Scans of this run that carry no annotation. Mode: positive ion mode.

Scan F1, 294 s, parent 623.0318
| mass/charge | rel. int. |
| ---: | ---: |
| 623.032 | 999 |
| 558.015 | 262 |
| 541.008 | 99 |
| 540.005 | 826 |
| 477.985 | 313 |
| 475.990 | 160 |
| 457.977 | 41 |
| 455.984 | 140 |
| 415.966 | 92 |
| 413.971 | 101 |
| 393.963 | 173 |
| 353.947 | 43 |
| 351.952 | 61 |
| 331.946 | 94 |
| 289.931 | 60 |
| 269.922 | 39 |

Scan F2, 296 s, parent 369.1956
| mass/charge | rel. int. |
| ---: | ---: |
| 369.195 | 999 |
| 367.180 | 12 |
| 341.168 | 6 |
| 339.188 | 8 |
| 337.175 | 6 |
| 225.145 | 6 |
| 201.149 | 8 |
| 201.032 | 30 |
| 177.108 | 6 |
| 171.097 | 17 |
| 163.091 | 6 |
| 161.111 | 8 |
| 161.075 | 11 |
| 159.094 | 6 |
| 157.081 | 7 |
| 145.079 | 14 |
| 135.091 | 9 |
| 119.060 | 11 |
| 109.073 | 7 |
| 105.043 | 8 |
| 91.026 | 7 |
| 79.025 | 6 |

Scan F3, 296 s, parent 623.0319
| mass/charge | rel. int. |
| ---: | ---: |
| 623.031 | 999 |
| 558.016 | 238 |
| 541.006 | 84 |
| 540.004 | 798 |
| 477.985 | 275 |
| 475.991 | 173 |
| 457.978 | 45 |
| 455.983 | 145 |
| 415.967 | 111 |
| 413.971 | 84 |
| 393.963 | 149 |
| 351.952 | 59 |
| 331.945 | 71 |
| 289.932 | 45 |
| 269.924 | 36 |

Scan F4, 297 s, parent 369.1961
| mass/charge | rel. int. |
| ---: | ---: |
| 369.195 | 999 |
| 367.178 | 20 |
| 299.150 | 12 |
| 247.920 | 10 |
| 238.113 | 11 |
| 201.032 | 14 |
| 199.129 | 20 |
| 197.031 | 10 |
| 187.129 | 10 |
| 185.111 | 11 |
| 171.099 | 12 |
| 158.085 | 11 |
| 157.078 | 19 |
| 149.075 | 12 |
| 145.079 | 21 |
| 133.076 | 31 |
| 131.062 | 13 |
| 119.061 | 13 |
| 100.943 | 12 |
| 95.059 | 19 |
| 81.039 | 16 |
| 58.930 | 12 |

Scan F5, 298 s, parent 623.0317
| mass/charge | rel. int. |
| ---: | ---: |
| 623.032 | 999 |
| 558.014 | 269 |
| 541.007 | 87 |
| 540.004 | 796 |
| 477.985 | 294 |
| 475.989 | 153 |
| 457.979 | 53 |
| 455.983 | 145 |
| 415.967 | 94 |
| 413.969 | 104 |
| 393.964 | 157 |
| 353.947 | 38 |
| 351.951 | 53 |
| 331.945 | 70 |
| 289.932 | 44 |

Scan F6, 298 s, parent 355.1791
| mass/charge | rel. int. |
| ---: | ---: |
| 355.179 | 999 |
| 353.200 | 17 |
| 353.161 | 22 |
| 341.168 | 17 |
| 339.192 | 21 |
| 327.154 | 16 |
| 325.200 | 23 |
| 185.115 | 27 |
| 175.091 | 21 |
| 169.080 | 19 |
| 161.070 | 18 |
| 159.097 | 18 |
| 157.078 | 23 |
| 149.075 | 19 |
| 145.081 | 18 |
| 143.065 | 17 |
| 133.078 | 16 |
| 117.045 | 14 |
| 107.058 | 17 |
| 105.042 | 32 |
| 98.948 | 17 |
| 93.041 | 21 |

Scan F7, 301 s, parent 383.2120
| mass/charge | rel. int. |
| ---: | ---: |
| 383.212 | 839 |
| 367.214 | 120 |
| 341.198 | 143 |
| 340.192 | 141 |
| 326.211 | 119 |
| 325.204 | 999 |
| 324.192 | 120 |
| 323.188 | 365 |
| 323.154 | 130 |
| 175.094 | 140 |
| 173.111 | 113 |
| 169.082 | 102 |
| 157.081 | 121 |
| 147.095 | 156 |
| 145.081 | 141 |
| 143.064 | 122 |
| 135.093 | 90 |
| 121.076 | 115 |
| 119.063 | 115 |
| 105.043 | 132 |
| 95.057 | 130 |
| 95.022 | 92 |

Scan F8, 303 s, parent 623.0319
| mass/charge | rel. int. |
| ---: | ---: |
| 623.031 | 999 |
| 558.014 | 243 |
| 541.006 | 86 |
| 540.004 | 778 |
| 477.986 | 276 |
| 475.989 | 145 |
| 457.977 | 40 |
| 455.983 | 149 |
| 415.966 | 106 |
| 413.969 | 107 |
| 393.963 | 145 |
| 351.952 | 51 |
| 331.944 | 83 |
| 289.931 | 47 |

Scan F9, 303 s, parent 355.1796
| mass/charge | rel. int. |
| ---: | ---: |
| 355.180 | 999 |
| 353.166 | 90 |
| 339.176 | 62 |
| 190.042 | 115 |
| 189.110 | 52 |
| 185.119 | 50 |
| 177.070 | 67 |
| 171.096 | 68 |
| 169.082 | 54 |
| 157.080 | 89 |
| 155.064 | 54 |
| 149.075 | 81 |
| 145.080 | 58 |
| 143.063 | 66 |
| 131.064 | 84 |
| 119.060 | 66 |
| 117.046 | 53 |
| 107.058 | 106 |
| 105.041 | 56 |
| 97.073 | 51 |
| 93.041 | 64 |
| 91.025 | 66 |

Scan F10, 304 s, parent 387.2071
| mass/charge | rel. int. |
| ---: | ---: |
| 387.208 | 999 |
| 385.228 | 197 |
| 330.231 | 27 |
| 325.206 | 50 |
| 253.183 | 48 |
| 243.160 | 32 |
| 225.147 | 46 |
| 197.116 | 20 |
| 185.114 | 34 |
| 183.099 | 35 |
| 173.076 | 22 |
| 171.095 | 26 |
| 161.113 | 19 |
| 159.094 | 29 |
| 157.081 | 24 |
| 145.079 | 31 |
| 143.064 | 19 |
| 133.075 | 34 |
| 131.061 | 25 |
| 121.077 | 18 |
| 119.059 | 19 |
| 91.026 | 19 |

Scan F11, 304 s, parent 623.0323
| mass/charge | rel. int. |
| ---: | ---: |
| 623.032 | 999 |
| 558.016 | 276 |
| 541.005 | 89 |
| 540.005 | 791 |
| 477.986 | 313 |
| 475.991 | 157 |
| 457.980 | 44 |
| 455.982 | 167 |
| 415.966 | 120 |
| 413.969 | 105 |
| 393.964 | 184 |
| 351.951 | 67 |
| 331.943 | 94 |
| 289.932 | 53 |

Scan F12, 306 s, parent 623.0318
| mass/charge | rel. int. |
| ---: | ---: |
| 623.032 | 999 |
| 558.015 | 234 |
| 541.006 | 81 |
| 540.005 | 757 |
| 477.984 | 276 |
| 475.988 | 135 |
| 455.982 | 123 |
| 415.966 | 99 |
| 413.971 | 95 |
| 393.964 | 138 |
| 351.952 | 54 |
| 331.944 | 64 |
| 289.932 | 39 |

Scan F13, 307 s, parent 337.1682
| mass/charge | rel. int. |
| ---: | ---: |
| 337.168 | 999 |
| 189.109 | 24 |
| 179.079 | 23 |
| 171.096 | 20 |
| 161.113 | 22 |
| 161.079 | 25 |
| 157.082 | 32 |
| 156.072 | 21 |
| 149.073 | 20 |
| 148.096 | 21 |
| 147.094 | 34 |
| 145.078 | 20 |
| 143.063 | 40 |
| 135.058 | 29 |
| 133.078 | 29 |
| 131.062 | 42 |
| 121.076 | 19 |
| 117.044 | 26 |
| 109.040 | 21 |
| 107.060 | 23 |
| 105.042 | 36 |
| 95.059 | 26 |

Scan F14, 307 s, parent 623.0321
| mass/charge | rel. int. |
| ---: | ---: |
| 623.032 | 999 |
| 558.015 | 273 |
| 541.007 | 89 |
| 540.004 | 760 |
| 477.985 | 271 |
| 475.989 | 155 |
| 457.979 | 60 |
| 455.984 | 137 |
| 415.966 | 109 |
| 413.972 | 97 |
| 393.964 | 162 |
| 351.950 | 61 |
| 331.944 | 78 |
| 290.915 | 40 |
| 289.932 | 52 |

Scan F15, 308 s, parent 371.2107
| mass/charge | rel. int. |
| ---: | ---: |
| 371.211 | 999 |
| 369.195 | 566 |
| 311.192 | 36 |
| 254.911 | 28 |
| 199.096 | 26 |
| 186.079 | 28 |
| 173.111 | 41 |
| 173.078 | 26 |
| 169.079 | 43 |
| 161.077 | 37 |
| 159.098 | 36 |
| 151.093 | 25 |
| 146.085 | 27 |
| 145.078 | 31 |
| 143.063 | 25 |
| 135.092 | 36 |
| 133.078 | 58 |
| 131.062 | 29 |
| 130.054 | 35 |
| 117.043 | 44 |
| 95.057 | 31 |
| 93.043 | 33 |

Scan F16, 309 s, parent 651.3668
| mass/charge | rel. int. |
| ---: | ---: |
| 341.199 | 87 |
| 339.182 | 103 |
| 338.172 | 199 |
| 337.168 | 999 |

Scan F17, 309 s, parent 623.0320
| mass/charge | rel. int. |
| ---: | ---: |
| 623.032 | 999 |
| 558.016 | 222 |
| 541.007 | 93 |
| 540.004 | 763 |
| 477.985 | 304 |
| 475.990 | 171 |
| 457.979 | 41 |
| 455.982 | 143 |
| 415.966 | 108 |
| 413.971 | 96 |
| 393.963 | 160 |
| 353.949 | 40 |
| 351.950 | 61 |
| 331.944 | 78 |
| 289.931 | 47 |

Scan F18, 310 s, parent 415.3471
| mass/charge | rel. int. |
| ---: | ---: |
| 415.347 | 50 |
| 398.321 | 85 |
| 397.337 | 82 |
| 381.314 | 25 |
| 380.311 | 91 |
| 379.324 | 98 |
| 361.313 | 52 |
| 333.317 | 21 |
| 265.241 | 21 |
| 159.056 | 29 |
| 158.060 | 67 |
| 141.043 | 61 |
| 133.074 | 96 |
| 117.050 | 30 |
| 116.046 | 400 |
| 115.061 | 999 |
| 114.029 | 23 |
| 113.045 | 51 |
| 97.049 | 35 |
| 83.056 | 20 |
| 70.034 | 216 |

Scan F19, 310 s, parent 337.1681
| mass/charge | rel. int. |
| ---: | ---: |
| 337.166 | 999 |
| 183.099 | 111 |
| 173.111 | 105 |
| 171.097 | 134 |
| 169.084 | 131 |
| 165.069 | 119 |
| 161.074 | 175 |
| 159.097 | 101 |
| 157.082 | 205 |
| 151.090 | 132 |
| 149.073 | 93 |
| 147.094 | 135 |
| 145.078 | 183 |
| 133.076 | 112 |
| 131.062 | 97 |
| 123.054 | 110 |
| 119.060 | 195 |
| 109.076 | 123 |
| 109.039 | 178 |
| 107.059 | 143 |
| 105.043 | 200 |
| 91.027 | 105 |

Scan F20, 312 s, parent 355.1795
| mass/charge | rel. int. |
| ---: | ---: |
| 355.179 | 999 |
| 339.180 | 17 |
| 339.152 | 33 |
| 309.174 | 18 |
| 298.143 | 36 |
| 270.145 | 27 |
| 242.149 | 39 |
| 177.074 | 17 |
| 175.090 | 17 |
| 175.053 | 27 |
| 173.075 | 20 |
| 161.074 | 18 |
| 159.097 | 17 |
| 157.081 | 33 |
| 147.058 | 27 |
| 145.081 | 21 |
| 143.064 | 36 |
| 131.061 | 23 |
| 129.045 | 24 |
| 105.043 | 34 |
| 91.028 | 30 |
| 81.040 | 18 |

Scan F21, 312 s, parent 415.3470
| mass/charge | rel. int. |
| ---: | ---: |
| 415.344 | 60 |
| 413.226 | 30 |
| 399.326 | 31 |
| 398.323 | 90 |
| 397.334 | 48 |
| 380.310 | 125 |
| 379.323 | 87 |
| 355.181 | 59 |
| 159.096 | 41 |
| 158.061 | 41 |
| 141.043 | 69 |
| 135.096 | 46 |
| 133.075 | 76 |
| 131.061 | 47 |
| 116.046 | 261 |
| 115.061 | 999 |
| 113.046 | 75 |
| 107.059 | 30 |
| 105.042 | 35 |
| 98.033 | 30 |
| 97.072 | 41 |
| 70.034 | 119 |

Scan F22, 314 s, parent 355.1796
| mass/charge | rel. int. |
| ---: | ---: |
| 355.179 | 999 |
| 353.295 | 50 |
| 339.182 | 52 |
| 339.155 | 64 |
| 242.152 | 41 |
| 199.132 | 38 |
| 197.112 | 48 |
| 187.090 | 41 |
| 185.112 | 51 |
| 173.027 | 41 |
| 171.099 | 53 |
| 147.093 | 61 |
| 147.019 | 61 |
| 146.012 | 47 |
| 145.079 | 48 |
| 143.064 | 80 |
| 137.072 | 51 |
| 133.075 | 52 |
| 121.040 | 41 |
| 119.062 | 96 |
| 105.044 | 78 |
| 93.042 | 55 |

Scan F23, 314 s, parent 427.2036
| mass/charge | rel. int. |
| ---: | ---: |
| 427.204 | 999 |
| 411.354 | 111 |
| 398.320 | 57 |
| 380.307 | 49 |
| 369.196 | 72 |
| 368.184 | 228 |
| 367.181 | 853 |
| 285.174 | 51 |
| 267.159 | 41 |
| 173.073 | 45 |
| 155.060 | 86 |
| 147.091 | 169 |
| 145.077 | 63 |
| 135.093 | 41 |
| 130.063 | 213 |
| 129.078 | 802 |
| 121.076 | 41 |
| 116.045 | 231 |
| 114.030 | 43 |
| 107.059 | 60 |
| 91.028 | 41 |
| 84.052 | 171 |

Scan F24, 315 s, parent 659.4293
| mass/charge | rel. int. |
| ---: | ---: |
| 355.177 | 26 |
| 343.213 | 59 |
| 342.203 | 223 |
| 341.200 | 999 |
| 340.188 | 37 |
| 339.183 | 155 |
| 327.219 | 81 |

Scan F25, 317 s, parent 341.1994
| mass/charge | rel. int. |
| ---: | ---: |
| 341.199 | 999 |
| 339.183 | 313 |
| 185.114 | 47 |
| 173.115 | 46 |
| 169.083 | 42 |
| 163.092 | 44 |
| 161.074 | 40 |
| 159.098 | 47 |
| 149.110 | 37 |
| 149.074 | 68 |
| 147.095 | 36 |
| 145.078 | 53 |
| 135.094 | 36 |
| 133.078 | 78 |
| 131.061 | 43 |
| 121.077 | 39 |
| 119.060 | 67 |
| 117.046 | 50 |
| 107.059 | 95 |
| 105.044 | 104 |
| 93.044 | 53 |
| 81.040 | 38 |

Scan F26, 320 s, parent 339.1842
| mass/charge | rel. int. |
| ---: | ---: |
| 339.185 | 999 |
| 337.170 | 119 |
| 257.078 | 89 |
| 197.116 | 133 |
| 189.085 | 93 |
| 187.130 | 166 |
| 183.092 | 93 |
| 175.092 | 156 |
| 169.078 | 160 |
| 159.095 | 237 |
| 157.080 | 114 |
| 149.111 | 132 |
| 149.075 | 244 |
| 146.091 | 101 |
| 146.051 | 87 |
| 145.078 | 238 |
| 143.064 | 84 |
| 137.072 | 114 |
| 131.062 | 96 |
| 105.043 | 153 |
| 93.043 | 94 |
| 91.026 | 95 |

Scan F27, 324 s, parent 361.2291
| mass/charge | rel. int. |
| ---: | ---: |
| 361.229 | 315 |
| 359.246 | 999 |
| 359.210 | 260 |
| 301.202 | 194 |
| 225.148 | 169 |
| 183.097 | 260 |
| 181.081 | 204 |
| 173.111 | 184 |
| 171.097 | 165 |
| 169.080 | 201 |
| 159.096 | 205 |
| 157.080 | 258 |
| 155.064 | 175 |
| 147.094 | 232 |
| 145.079 | 428 |
| 133.078 | 482 |
| 131.061 | 220 |
| 119.060 | 262 |
| 107.058 | 209 |
| 105.044 | 216 |
| 95.057 | 196 |
| 93.041 | 175 |

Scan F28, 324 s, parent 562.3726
| mass/charge | rel. int. |
| ---: | ---: |
| 562.372 | 999 |
| 133.081 | 18 |
| 132.078 | 206 |
| 105.083 | 45 |
| 104.080 | 659 |
| 86.067 | 18 |

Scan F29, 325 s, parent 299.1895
| mass/charge | rel. int. |
| ---: | ---: |
| 197.115 | 578 |
| 185.112 | 490 |
| 183.098 | 514 |
| 177.071 | 495 |
| 175.092 | 846 |
| 173.113 | 634 |
| 171.097 | 489 |
| 161.075 | 469 |
| 159.096 | 788 |
| 157.081 | 999 |
| 156.072 | 432 |
| 149.074 | 482 |
| 145.079 | 784 |
| 143.062 | 649 |
| 133.078 | 762 |
| 131.062 | 793 |
| 121.077 | 553 |
| 119.061 | 876 |
| 107.059 | 467 |
| 105.043 | 869 |
| 93.042 | 912 |
| 91.025 | 582 |

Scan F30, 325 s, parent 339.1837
| mass/charge | rel. int. |
| ---: | ---: |
| 339.182 | 999 |
| 337.167 | 368 |
| 273.056 | 68 |
| 199.127 | 72 |
| 195.098 | 68 |
| 175.092 | 109 |
| 173.108 | 86 |
| 172.100 | 78 |
| 171.100 | 93 |
| 161.073 | 88 |
| 159.096 | 82 |
| 157.080 | 72 |
| 156.074 | 72 |
| 149.075 | 68 |
| 145.076 | 195 |
| 135.054 | 115 |
| 133.077 | 99 |
| 131.059 | 115 |
| 123.093 | 93 |
| 121.077 | 119 |
| 109.078 | 132 |
| 107.059 | 201 |

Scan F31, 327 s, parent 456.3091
| mass/charge | rel. int. |
| ---: | ---: |
| 454.289 | 336 |
| 399.145 | 32 |
| 334.290 | 56 |
| 333.289 | 305 |
| 332.285 | 999 |
| 276.217 | 108 |
| 264.218 | 204 |
| 250.202 | 49 |
| 236.184 | 32 |
| 208.152 | 193 |
| 197.155 | 32 |
| 196.152 | 282 |
| 168.049 | 311 |
| 150.036 | 65 |
| 147.094 | 35 |
| 137.112 | 48 |
| 123.090 | 99 |
| 121.076 | 32 |
| 112.050 | 58 |
| 109.075 | 69 |
| 95.057 | 87 |
| 81.040 | 58 |

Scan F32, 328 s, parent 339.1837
| mass/charge | rel. int. |
| ---: | ---: |
| 339.183 | 999 |
| 337.167 | 67 |
| 297.170 | 30 |
| 294.268 | 58 |
| 253.179 | 32 |
| 207.118 | 27 |
| 205.070 | 29 |
| 171.095 | 30 |
| 163.093 | 32 |
| 161.077 | 38 |
| 157.080 | 51 |
| 149.074 | 41 |
| 147.097 | 41 |
| 145.077 | 35 |
| 135.093 | 42 |
| 133.077 | 56 |
| 131.060 | 36 |
| 129.045 | 29 |
| 117.045 | 29 |
| 107.058 | 61 |
| 105.041 | 40 |
| 81.040 | 49 |

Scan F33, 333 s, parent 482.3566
| mass/charge | rel. int. |
| ---: | ---: |
| 482.356 | 587 |
| 359.181 | 103 |
| 341.169 | 67 |
| 322.196 | 22 |
| 189.086 | 96 |
| 185.058 | 57 |
| 184.055 | 902 |
| 180.079 | 50 |
| 171.073 | 21 |
| 166.042 | 53 |
| 124.975 | 220 |
| 105.084 | 64 |
| 104.080 | 999 |
| 86.068 | 129 |

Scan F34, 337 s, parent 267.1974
| mass/charge | rel. int. |
| ---: | ---: |
| 267.198 | 999 |
| 237.150 | 163 |
| 225.148 | 387 |
| 212.137 | 181 |
| 211.131 | 879 |
| 199.130 | 195 |
| 197.115 | 618 |
| 196.106 | 235 |
| 195.099 | 172 |
| 185.114 | 214 |
| 183.098 | 675 |
| 182.089 | 196 |
| 181.081 | 173 |
| 171.097 | 255 |
| 169.081 | 729 |
| 159.096 | 373 |
| 157.080 | 366 |
| 155.064 | 282 |
| 145.079 | 282 |
| 143.063 | 205 |
| 131.063 | 167 |
| 119.061 | 184 |

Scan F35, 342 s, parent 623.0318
| mass/charge | rel. int. |
| ---: | ---: |
| 623.032 | 999 |
| 558.015 | 260 |
| 541.006 | 92 |
| 540.004 | 800 |
| 477.986 | 285 |
| 475.990 | 170 |
| 457.981 | 48 |
| 455.982 | 165 |
| 415.968 | 112 |
| 413.970 | 118 |
| 393.964 | 178 |
| 373.958 | 40 |
| 353.947 | 45 |
| 351.952 | 74 |
| 331.943 | 95 |
| 325.204 | 110 |
| 289.931 | 41 |
| 269.925 | 36 |

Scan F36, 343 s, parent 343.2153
| mass/charge | rel. int. |
| ---: | ---: |
| 343.214 | 573 |
| 341.199 | 584 |
| 285.209 | 633 |
| 173.112 | 620 |
| 171.097 | 527 |
| 163.091 | 536 |
| 161.112 | 475 |
| 161.077 | 485 |
| 159.095 | 641 |
| 157.080 | 546 |
| 149.074 | 739 |
| 147.094 | 600 |
| 145.078 | 925 |
| 143.064 | 630 |
| 135.094 | 728 |
| 133.077 | 694 |
| 131.061 | 489 |
| 121.075 | 719 |
| 119.062 | 999 |
| 107.060 | 879 |
| 105.043 | 711 |
| 93.042 | 530 |

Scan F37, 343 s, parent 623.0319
| mass/charge | rel. int. |
| ---: | ---: |
| 623.031 | 999 |
| 558.015 | 253 |
| 541.006 | 88 |
| 540.004 | 793 |
| 478.985 | 41 |
| 477.986 | 292 |
| 475.990 | 163 |
| 457.979 | 49 |
| 455.983 | 148 |
| 415.967 | 111 |
| 413.970 | 95 |
| 393.964 | 159 |
| 351.951 | 61 |
| 331.945 | 94 |
| 325.203 | 106 |
| 289.931 | 55 |

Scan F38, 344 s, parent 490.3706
| mass/charge | rel. int. |
| ---: | ---: |
| 490.370 | 999 |
| 313.262 | 27 |
| 132.078 | 227 |
| 105.084 | 54 |
| 104.080 | 724 |
| 86.068 | 19 |

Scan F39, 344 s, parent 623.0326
| mass/charge | rel. int. |
| ---: | ---: |
| 623.032 | 999 |
| 558.016 | 239 |
| 541.008 | 70 |
| 540.004 | 762 |
| 477.985 | 270 |
| 475.989 | 174 |
| 457.978 | 48 |
| 455.982 | 131 |
| 415.966 | 101 |
| 413.970 | 111 |
| 395.961 | 39 |
| 393.963 | 148 |
| 353.945 | 38 |
| 351.951 | 54 |
| 331.944 | 73 |
| 325.204 | 71 |
| 290.916 | 40 |
| 289.931 | 46 |
| 252.973 | 51 |
| 154.989 | 66 |

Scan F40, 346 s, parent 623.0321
| mass/charge | rel. int. |
| ---: | ---: |
| 623.032 | 999 |
| 558.016 | 277 |
| 541.006 | 102 |
| 540.004 | 810 |
| 477.986 | 322 |
| 475.990 | 175 |
| 457.979 | 65 |
| 455.983 | 167 |
| 415.966 | 113 |
| 413.970 | 121 |
| 393.965 | 211 |
| 353.946 | 42 |
| 351.952 | 86 |
| 331.944 | 102 |
| 325.204 | 62 |
| 289.931 | 74 |
| 269.924 | 43 |
| 252.973 | 125 |
| 234.962 | 63 |
| 173.001 | 46 |
| 154.989 | 150 |
| 98.957 | 49 |

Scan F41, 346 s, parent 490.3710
| mass/charge | rel. int. |
| ---: | ---: |
| 490.370 | 999 |
| 488.264 | 34 |
| 432.251 | 14 |
| 359.181 | 17 |
| 341.172 | 21 |
| 337.137 | 20 |
| 313.264 | 20 |
| 307.123 | 16 |
| 133.079 | 26 |
| 132.079 | 213 |
| 105.083 | 35 |
| 104.080 | 595 |
| 95.057 | 13 |

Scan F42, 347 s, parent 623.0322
| mass/charge | rel. int. |
| ---: | ---: |
| 623.032 | 999 |
| 558.016 | 247 |
| 541.006 | 108 |
| 540.004 | 845 |
| 478.986 | 38 |
| 477.986 | 352 |
| 475.991 | 167 |
| 457.981 | 64 |
| 455.982 | 153 |
| 415.966 | 121 |
| 413.971 | 114 |
| 393.965 | 185 |
| 353.945 | 39 |
| 351.953 | 60 |
| 331.944 | 103 |
| 329.947 | 38 |
| 325.203 | 89 |
| 289.932 | 57 |
| 252.974 | 86 |
| 234.962 | 56 |
| 154.989 | 112 |
| 98.957 | 42 |

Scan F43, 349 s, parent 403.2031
| mass/charge | rel. int. |
| ---: | ---: |
| 403.203 | 524 |
| 401.260 | 60 |
| 401.217 | 128 |
| 388.212 | 61 |
| 387.204 | 183 |
| 373.187 | 108 |
| 372.178 | 184 |
| 371.175 | 999 |
| 359.183 | 110 |
| 349.192 | 158 |
| 342.170 | 61 |
| 341.169 | 103 |
| 329.161 | 184 |
| 283.249 | 159 |
| 233.065 | 109 |
| 175.056 | 51 |
| 173.111 | 55 |
| 171.096 | 52 |
| 154.045 | 117 |
| 147.095 | 82 |
| 129.047 | 49 |
| 105.042 | 72 |

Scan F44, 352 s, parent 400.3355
| mass/charge | rel. int. |
| ---: | ---: |
| 400.336 | 792 |
| 342.263 | 47 |
| 341.259 | 185 |
| 257.234 | 25 |
| 239.223 | 71 |
| 157.079 | 23 |
| 144.079 | 145 |
| 109.075 | 24 |
| 95.057 | 34 |
| 86.004 | 45 |
| 84.999 | 999 |

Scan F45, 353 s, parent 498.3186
| mass/charge | rel. int. |
| ---: | ---: |
| 498.319 | 640 |
| 496.357 | 37 |
| 495.360 | 134 |
| 440.296 | 70 |
| 439.298 | 285 |
| 438.297 | 999 |
| 435.323 | 102 |
| 434.317 | 216 |
| 409.221 | 52 |
| 375.301 | 107 |
| 374.296 | 351 |
| 359.185 | 36 |
| 358.299 | 44 |
| 304.215 | 28 |
| 240.087 | 40 |
| 222.130 | 37 |
| 189.085 | 45 |
| 185.057 | 45 |
| 184.055 | 118 |
| 181.008 | 36 |
| 152.047 | 70 |
| 104.081 | 86 |

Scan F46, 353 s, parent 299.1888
| mass/charge | rel. int. |
| ---: | ---: |
| 197.115 | 372 |
| 175.092 | 999 |
| 173.113 | 385 |
| 171.097 | 595 |
| 163.092 | 478 |
| 161.075 | 461 |
| 159.095 | 735 |
| 157.079 | 571 |
| 149.074 | 548 |
| 147.095 | 705 |
| 147.058 | 610 |
| 145.080 | 683 |
| 143.063 | 421 |
| 135.095 | 372 |
| 135.057 | 407 |
| 133.078 | 673 |
| 131.062 | 829 |
| 119.060 | 883 |
| 107.059 | 805 |
| 105.043 | 661 |
| 95.058 | 439 |
| 93.042 | 586 |

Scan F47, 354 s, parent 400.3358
| mass/charge | rel. int. |
| ---: | ---: |
| 400.335 | 687 |
| 342.262 | 26 |
| 341.259 | 149 |
| 239.222 | 51 |
| 145.081 | 24 |
| 144.080 | 144 |
| 109.075 | 21 |
| 86.003 | 51 |
| 84.999 | 999 |

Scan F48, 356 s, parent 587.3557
| mass/charge | rel. int. |
| ---: | ---: |
| 587.364 | 93 |
| 585.336 | 78 |
| 359.180 | 75 |
| 343.192 | 70 |
| 342.163 | 85 |
| 327.313 | 151 |
| 262.031 | 70 |
| 261.023 | 999 |
| 243.014 | 79 |
| 185.113 | 108 |
| 173.001 | 97 |
| 163.091 | 79 |
| 163.040 | 156 |
| 159.097 | 73 |
| 154.989 | 198 |
| 147.096 | 93 |
| 127.015 | 139 |
| 116.970 | 75 |
| 109.078 | 79 |
| 109.002 | 449 |
| 98.956 | 622 |
| 71.055 | 71 |

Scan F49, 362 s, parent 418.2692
| mass/charge | rel. int. |
| ---: | ---: |
| 418.269 | 999 |
| 404.252 | 15 |
| 403.244 | 29 |
| 356.276 | 13 |
| 355.271 | 99 |
| 354.268 | 432 |
| 286.203 | 32 |
| 281.130 | 9 |
| 219.142 | 63 |
| 218.135 | 189 |
| 212.056 | 18 |
| 198.039 | 21 |
| 171.014 | 11 |
| 155.987 | 14 |
| 151.074 | 10 |
| 150.067 | 74 |
| 136.050 | 15 |

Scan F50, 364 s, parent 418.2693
| mass/charge | rel. int. |
| ---: | ---: |
| 418.269 | 999 |
| 404.247 | 10 |
| 403.244 | 52 |
| 356.276 | 17 |
| 355.270 | 105 |
| 354.268 | 467 |
| 287.205 | 13 |
| 286.201 | 33 |
| 219.141 | 67 |
| 218.135 | 240 |
| 212.055 | 15 |
| 204.118 | 12 |
| 198.035 | 10 |
| 171.013 | 24 |
| 155.989 | 14 |
| 150.067 | 95 |
| 136.050 | 28 |

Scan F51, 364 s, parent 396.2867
| mass/charge | rel. int. |
| ---: | ---: |
| 334.290 | 58 |
| 333.289 | 203 |
| 332.285 | 999 |
| 276.218 | 130 |
| 264.220 | 194 |
| 250.203 | 54 |
| 236.187 | 63 |
| 208.154 | 230 |
| 196.152 | 210 |
| 182.135 | 60 |
| 137.111 | 76 |
| 135.095 | 58 |
| 124.097 | 59 |
| 123.092 | 205 |
| 121.077 | 94 |
| 112.049 | 55 |
| 109.077 | 176 |
| 108.022 | 577 |
| 107.059 | 72 |
| 95.058 | 99 |
| 81.040 | 84 |
| 69.038 | 51 |

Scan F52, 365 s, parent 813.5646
| mass/charge | rel. int. |
| ---: | ---: |
| 513.335 | 60 |
| 512.330 | 245 |
| 494.317 | 63 |
| 426.302 | 125 |
| 425.297 | 506 |
| 420.270 | 78 |
| 419.273 | 283 |
| 418.268 | 999 |
| 407.286 | 132 |
| 355.267 | 26 |
| 354.269 | 98 |
| 328.322 | 66 |
| 327.317 | 159 |
| 325.208 | 24 |
| 253.281 | 26 |
| 185.999 | 43 |
| 172.999 | 79 |
| 154.989 | 47 |
| 106.023 | 109 |
| 98.958 | 40 |
| 93.042 | 23 |
| 88.011 | 47 |

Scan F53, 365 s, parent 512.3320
| mass/charge | rel. int. |
| ---: | ---: |
| 426.301 | 88 |
| 425.297 | 267 |
| 407.287 | 89 |
| 402.255 | 97 |
| 338.296 | 30 |
| 328.319 | 77 |
| 327.316 | 382 |
| 185.998 | 173 |
| 173.001 | 395 |
| 169.175 | 39 |
| 167.985 | 36 |
| 155.994 | 29 |
| 155.159 | 33 |
| 154.989 | 732 |
| 113.106 | 53 |
| 106.023 | 340 |
| 99.090 | 51 |
| 98.957 | 999 |
| 88.011 | 504 |
| 85.072 | 193 |
| 75.014 | 229 |
| 71.055 | 87 |

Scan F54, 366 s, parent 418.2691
| mass/charge | rel. int. |
| ---: | ---: |
| 418.270 | 999 |
| 403.247 | 95 |
| 375.181 | 67 |
| 355.143 | 68 |
| 354.268 | 499 |
| 280.159 | 67 |
| 255.201 | 76 |
| 219.141 | 82 |
| 218.134 | 214 |
| 214.108 | 86 |
| 185.113 | 77 |
| 173.113 | 73 |
| 156.045 | 81 |
| 155.054 | 68 |
| 154.047 | 238 |
| 150.068 | 125 |
| 147.095 | 79 |
| 133.076 | 76 |
| 119.062 | 69 |
| 109.038 | 72 |
| 107.059 | 96 |
| 105.043 | 387 |

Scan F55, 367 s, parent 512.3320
| mass/charge | rel. int. |
| ---: | ---: |
| 478.327 | 91 |
| 425.296 | 249 |
| 407.287 | 139 |
| 402.253 | 188 |
| 338.295 | 126 |
| 328.317 | 55 |
| 327.315 | 371 |
| 324.317 | 140 |
| 306.305 | 103 |
| 292.290 | 79 |
| 185.998 | 146 |
| 173.001 | 481 |
| 167.986 | 52 |
| 154.989 | 778 |
| 106.024 | 300 |
| 99.089 | 55 |
| 98.957 | 999 |
| 97.073 | 61 |
| 88.011 | 553 |
| 85.072 | 194 |
| 75.013 | 195 |
| 71.054 | 113 |

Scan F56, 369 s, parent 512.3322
| mass/charge | rel. int. |
| ---: | ---: |
| 509.315 | 91 |
| 480.360 | 82 |
| 479.850 | 89 |
| 479.354 | 148 |
| 478.324 | 92 |
| 425.295 | 300 |
| 407.282 | 142 |
| 359.192 | 78 |
| 338.296 | 130 |
| 328.317 | 85 |
| 327.316 | 363 |
| 324.314 | 90 |
| 185.997 | 123 |
| 184.056 | 75 |
| 173.001 | 442 |
| 154.988 | 806 |
| 127.123 | 83 |
| 106.023 | 335 |
| 98.957 | 999 |
| 88.010 | 512 |
| 85.072 | 228 |
| 75.015 | 103 |

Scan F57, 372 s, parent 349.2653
| mass/charge | rel. int. |
| ---: | ---: |
| 349.265 | 228 |
| 331.254 | 28 |
| 293.200 | 61 |
| 193.141 | 34 |
| 180.127 | 116 |
| 179.124 | 999 |
| 123.056 | 136 |
| 109.039 | 58 |

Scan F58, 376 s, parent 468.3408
| mass/charge | rel. int. |
| ---: | ---: |
| 466.324 | 120 |
| 448.314 | 98 |
| 425.297 | 112 |
| 425.170 | 28 |
| 409.159 | 45 |
| 407.157 | 101 |
| 392.286 | 87 |
| 355.215 | 34 |
| 328.319 | 40 |
| 327.316 | 130 |
| 313.320 | 44 |
| 312.314 | 264 |
| 295.308 | 178 |
| 294.304 | 999 |
| 173.000 | 148 |
| 154.990 | 213 |
| 142.004 | 91 |
| 123.992 | 32 |
| 98.957 | 282 |
| 85.072 | 61 |
| 75.013 | 54 |
| 71.055 | 45 |

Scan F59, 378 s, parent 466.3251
| mass/charge | rel. int. |
| ---: | ---: |
| 466.325 | 87 |
| 448.314 | 53 |
| 392.286 | 59 |
| 313.320 | 60 |
| 312.316 | 237 |
| 296.311 | 23 |
| 295.308 | 247 |
| 294.304 | 999 |
| 154.989 | 60 |

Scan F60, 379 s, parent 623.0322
| mass/charge | rel. int. |
| ---: | ---: |
| 623.032 | 999 |
| 558.016 | 233 |
| 541.006 | 82 |
| 540.004 | 774 |
| 477.986 | 299 |
| 475.990 | 155 |
| 457.977 | 47 |
| 455.983 | 141 |
| 415.966 | 104 |
| 413.969 | 80 |
| 393.964 | 166 |
| 351.953 | 69 |
| 331.944 | 89 |
| 325.204 | 44 |
| 289.931 | 46 |

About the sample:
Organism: Sarcophyton trocheliophorum
Mass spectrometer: maXis
Material: soft coral crude extract
Method: C18 reverse phase, ESI positive, maXis
Latitude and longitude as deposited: 7.70 N, 134.56 E
Extract: dichloromethane-methanol (1:1)
Data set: Sarcophyton coral samples from Palau
